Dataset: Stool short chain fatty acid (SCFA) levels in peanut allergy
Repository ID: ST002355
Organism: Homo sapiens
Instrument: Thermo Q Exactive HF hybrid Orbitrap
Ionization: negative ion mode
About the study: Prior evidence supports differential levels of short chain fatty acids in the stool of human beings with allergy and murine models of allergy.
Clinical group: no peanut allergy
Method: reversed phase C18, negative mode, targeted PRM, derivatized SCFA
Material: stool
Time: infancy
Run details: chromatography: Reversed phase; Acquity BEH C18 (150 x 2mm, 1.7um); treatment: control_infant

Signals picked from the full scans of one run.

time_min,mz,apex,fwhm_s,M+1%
4.51,247.8849,6.2e3,6,-
4.51,274.9606,5.5e3,3,-
4.52,182.9210,2.0e4,4,-
4.52,353.8573,9.2e3,7,-
4.52,301.8783,6.4e3,2,-
4.53,166.9072,1.5e4,27,-
4.53,214.9702,7.9e3,11,-
4.53,194.9326,6.2e3,2,-
4.53,158.0144,1.1e4,32,-
4.53,320.8912,7.3e3,6,-
4.53,227.9666,6.0e3,4,-
4.53,266.0896,5.9e3,1,-
4.53,393.8500,5.9e3,6,-
4.53,387.8343,5.8e3,1,-
4.53,338.8593,5.2e3,3,-
4.54,463.8965,7.0e3,7,-
4.54,344.8223,6.8e3,2,-
4.54,154.9228,5.9e3,3,-
4.54,180.8121,1.0e4,17,-
4.54,169.0499,8.8e3,23,-
4.54,181.8970,6.3e3,4,-
4.54,276.9800,5.9e3,3,-
4.54,168.9195,5.8e3,14,-
4.54,336.8911,5.3e3,2,-
4.54,363.8890,1.0e4,25,-
4.54,391.8885,5.5e3,4,-
4.55,166.0138,1.2e4,4,-
4.55,172.8673,9.3e3,36,-
4.55,289.8905,7.2e3,6,-
4.55,186.9334,6.8e3,7,-
4.55,195.9066,6.0e3,4,-
4.55,248.9095,5.8e3,3,-
4.55,481.8770,5.6e3,2,-
4.55,182.9209,1.8e4,3,-
4.55,210.9834,1.8e4,29,-
4.55,385.9395,6.5e3,2,-
4.55,340.9417,5.6e3,3,-
4.55,384.8627,5.2e3,2,-
4.55,249.0304,5.2e3,2,-
4.56,160.8413,1.2e4,22,-
4.56,295.9056,7.0e3,4,-
4.56,366.9311,6.8e3,3,-
4.56,163.0393,6.8e3,8,-
4.56,296.8906,5.9e3,3,-
4.56,199.8993,2.2e4,8,-
4.56,162.8383,1.1e4,45,-
4.56,324.9085,6.6e3,3,-
4.57,182.9209,2.1e4,3,-
4.57,203.8440,6.9e3,4,-
4.57,303.9323,6.5e3,17,-
4.57,277.9369,6.5e3,4,-
4.57,169.0863,5.9e3,6,-
4.57,285.9271,5.9e3,2,-
4.57,208.9734,5.1e3,3,-
4.57,222.9835,1.2e4,33,-
4.57,354.8963,9.2e3,20,-
4.57,226.9006,8.7e3,14,-
4.57,150.9336,7.4e3,5,-
4.57,256.9372,5.7e3,2,-
4.58,293.0614,1.9e4,4,-
4.58,185.0426,7.4e3,9,-
4.58,174.9982,6.5e3,2,-
4.59,282.8800,6.0e3,3,-
4.59,438.2299,2.5e4,4,23
4.59,207.8779,9.3e3,17,-
4.59,387.8764,7.2e3,6,-
4.59,292.8705,6.6e3,6,-
4.59,267.9090,6.5e3,4,-
4.60,154.9274,1.3e4,56,-
4.60,166.0138,1.2e4,5,-
4.60,434.8744,6.5e3,5,-
4.60,242.8874,6.8e3,4,-
4.60,420.9074,6.0e3,5,-
4.60,179.9021,5.6e3,3,-
4.60,201.9057,5.6e3,2,-
4.60,182.9210,1.9e4,2,-
4.60,228.9940,7.0e3,6,-
4.60,290.8738,6.2e3,3,-
4.61,305.9179,2.1e4,54,-
4.61,242.8754,7.8e3,22,-
4.61,154.9457,6.9e3,2,-
4.61,239.0148,1.1e4,29,-
4.61,223.9179,9.8e3,21,-
4.61,202.9606,9.0e3,73,-
4.61,323.9096,9.0e3,2,-
4.61,219.9231,8.4e3,4,-
4.61,384.8754,7.8e3,7,-
4.61,433.8373,7.4e3,16,-
4.61,240.9246,7.2e3,4,-
4.61,240.9029,7.1e3,18,-
4.61,365.9026,7.0e3,24,-
4.61,344.9794,6.3e3,5,-
4.61,228.9635,6.1e3,4,-
4.62,207.9185,1.6e4,59,-
4.62,312.9357,1.1e4,43,-
4.62,323.9386,9.7e3,24,-
4.62,255.9220,9.1e3,7,-
4.62,401.8833,7.0e3,3,-
4.62,254.9417,6.6e3,11,-
4.62,211.9078,6.2e3,2,-
4.62,276.9799,6.3e3,3,-
4.62,422.9452,6.2e3,7,-
4.62,227.9666,5.7e3,3,-
4.63,391.8885,6.6e3,2,-
4.63,215.9263,6.6e3,13,-
4.63,353.8569,9.7e3,17,-
4.63,248.9096,6.1e3,5,-
4.64,185.0272,1.0e4,3,-
4.64,194.9326,6.0e3,1,-
4.64,290.9714,5.2e3,3,-
4.64,155.8733,5.0e3,5,-
4.64,161.8933,8.4e3,30,-
4.64,186.8875,6.8e3,9,-
4.64,231.8712,6.6e3,5,-
4.64,300.9195,6.3e3,12,-
4.64,317.8925,6.1e3,4,-
4.64,481.8771,5.7e3,6,-
4.65,411.8553,1.2e4,46,-
4.65,281.8550,7.1e3,5,-
4.65,231.9555,5.2e3,7,-
4.65,249.9049,6.9e3,9,-
4.65,177.1286,5.8e3,2,-
4.65,265.9279,6.4e3,12,-
4.65,274.9606,5.4e3,4,-
4.66,199.8991,2.2e4,3,-
4.66,185.0426,5.4e3,2,-
4.66,266.9098,5.4e3,2,-
4.66,287.9129,8.8e3,21,-
4.66,267.9090,7.0e3,5,-
4.66,395.9618,6.5e3,4,-
4.66,366.9311,6.0e3,3,-
4.66,252.8837,5.9e3,3,-
4.67,390.8923,6.8e3,5,-
4.67,296.8906,6.2e3,6,-
4.67,237.8974,5.6e3,12,-
4.68,343.8939,7.4e3,44,-
4.68,344.8223,6.3e3,2,-
4.68,276.9224,9.2e3,22,-
4.68,180.8130,5.9e3,3,-
4.68,324.9429,5.7e3,5,-
4.68,179.0344,5.3e3,3,-
4.68,199.8992,1.7e4,2,-
4.68,254.9266,8.3e3,52,-
4.68,151.0392,6.1e3,20,-
4.68,200.9402,5.1e3,4,-
4.69,277.9369,6.2e3,1,-
4.69,339.9124,5.7e3,2,-
4.69,456.8795,5.5e3,2,-
4.69,163.0393,5.2e3,2,-
4.70,384.8628,7.1e3,2,-
4.70,475.8603,5.7e3,4,-
4.71,271.9021,6.1e3,5,-
4.71,290.8738,6.1e3,2,-
4.71,181.9169,1.2e4,80,-
4.71,366.9308,7.3e3,7,-
4.71,393.8500,7.1e3,3,-
4.71,320.8913,6.4e3,2,-
4.71,154.9457,5.9e3,12,-
4.71,174.9334,5.4e3,3,-
4.72,182.9211,1.8e4,5,-
4.72,232.7639,8.2e3,3,-
4.72,244.8882,7.3e3,24,-
4.72,227.9667,5.8e3,4,-
4.72,411.9086,5.1e3,1,-
4.72,171.9404,9.1e3,37,-
4.72,213.8874,7.1e3,7,-
4.72,222.9194,6.2e3,22,-
4.72,329.9074,5.7e3,3,-
4.72,177.9516,5.2e3,4,-
4.72,251.0787,2.8e4,7,-
4.72,181.1538,2.3e4,3,-
4.72,199.8993,1.9e4,8,-
4.72,356.9412,7.1e3,57,-
4.72,323.9096,6.5e3,4,-
4.72,186.9335,6.4e3,5,-
4.72,303.9377,6.3e3,2,-
4.72,274.9605,6.1e3,1,-
4.72,168.9232,5.5e3,2,-
4.72,155.8733,5.4e3,3,-
4.73,166.0138,1.2e4,5,-
4.73,342.9479,9.0e3,75,-
4.73,195.9066,7.0e3,5,-
4.73,483.8548,6.2e3,21,-
4.73,174.9975,1.9e4,2,-
4.73,235.8621,1.7e4,10,-
4.73,396.1529,1.5e4,4,-
4.73,324.9430,6.9e3,3,-
4.73,195.9247,5.1e3,3,-
4.74,174.9146,2.2e4,10,-
4.74,203.0558,8.0e3,4,-
4.74,228.9940,6.4e3,6,-
4.74,271.0438,6.4e3,2,-
4.74,434.8738,6.3e3,5,-
4.74,314.0746,6.2e3,2,-
4.74,278.0397,9.5e3,4,-
4.74,192.8900,7.6e3,16,-
4.74,314.8744,7.0e3,6,-
4.74,292.0691,7.0e3,4,-
4.74,366.8702,6.2e3,9,-
4.74,481.8771,6.1e3,2,-
